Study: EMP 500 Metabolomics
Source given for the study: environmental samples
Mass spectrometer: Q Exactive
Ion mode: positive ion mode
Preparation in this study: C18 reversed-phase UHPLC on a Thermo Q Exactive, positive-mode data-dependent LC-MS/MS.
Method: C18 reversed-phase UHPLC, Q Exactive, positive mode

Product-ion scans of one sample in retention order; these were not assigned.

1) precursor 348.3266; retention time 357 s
57.070	1
80.948	1
81.070	1
89.060	1
95.086	1
236.144	1
250.158	1
262.159	1
276.175	1
318.221	1
319.226	1
332.234	2
333.240	1
348.326	100

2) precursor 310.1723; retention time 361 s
108.044	1
156.012	5
156.077	4
280.125	1
281.133	7
282.133	1
294.135	1
295.148	24
296.145	2
310.172	100

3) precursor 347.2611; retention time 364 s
222.128	4
236.144	7
248.143	8
250.158	5
262.159	13
264.175	4
276.175	17
290.190	19
291.196	4
304.206	25
305.210	4
318.222	22
332.237	20
347.261	100

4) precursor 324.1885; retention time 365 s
95.085	1
267.117	1
280.123	1
281.134	6
282.132	1
294.141	2
295.148	16
296.153	1
308.151	1
309.127	2
309.164	40
310.167	5
324.186	100

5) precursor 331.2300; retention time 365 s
61.928	1
101.930	1
160.852	1
246.128	2
274.159	9
288.175	8
302.189	15
316.207	21
317.132	3
331.229	100

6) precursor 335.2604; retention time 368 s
208.113	22
222.128	55
223.136	16
236.144	40
237.152	6
250.160	15
292.206	11
293.132	11
306.220	6
307.149	20
320.152	7
320.238	11
321.164	40
335.263	100

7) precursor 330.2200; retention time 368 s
220.768	2
236.017	2
286.165	2
288.175	3
314.161	2
315.119	3
330.221	100

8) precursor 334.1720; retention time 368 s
50.938	1
62.895	1
208.116	1
222.129	7
223.137	2
236.145	2
248.144	1
262.162	2
305.136	2
318.225	1
319.148	15
320.153	2
334.174	100

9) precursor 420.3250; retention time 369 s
69.070	5
81.070	5
95.086	5
109.101	7
121.101	4
124.865	3
135.117	4
160.077	3
174.092	3
188.107	4
314.764	3
322.327	4
390.221	4
420.326	100

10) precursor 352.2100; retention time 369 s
59.941	2
66.086	2
171.117	3
190.033	3
201.925	3
336.182	3
337.196	6
352.207	100

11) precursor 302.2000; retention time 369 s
58.925	2
168.028	2
196.834	2
245.133	5
259.148	25
261.937	2
273.165	10
287.143	9
287.178	13
288.136	3
302.200	100

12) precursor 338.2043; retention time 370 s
145.903	1
196.923	1
281.132	3
295.148	18
296.155	3
308.154	2
309.130	2
309.164	17
310.166	2
322.169	3
323.144	2
323.180	36
324.184	2
338.204	100
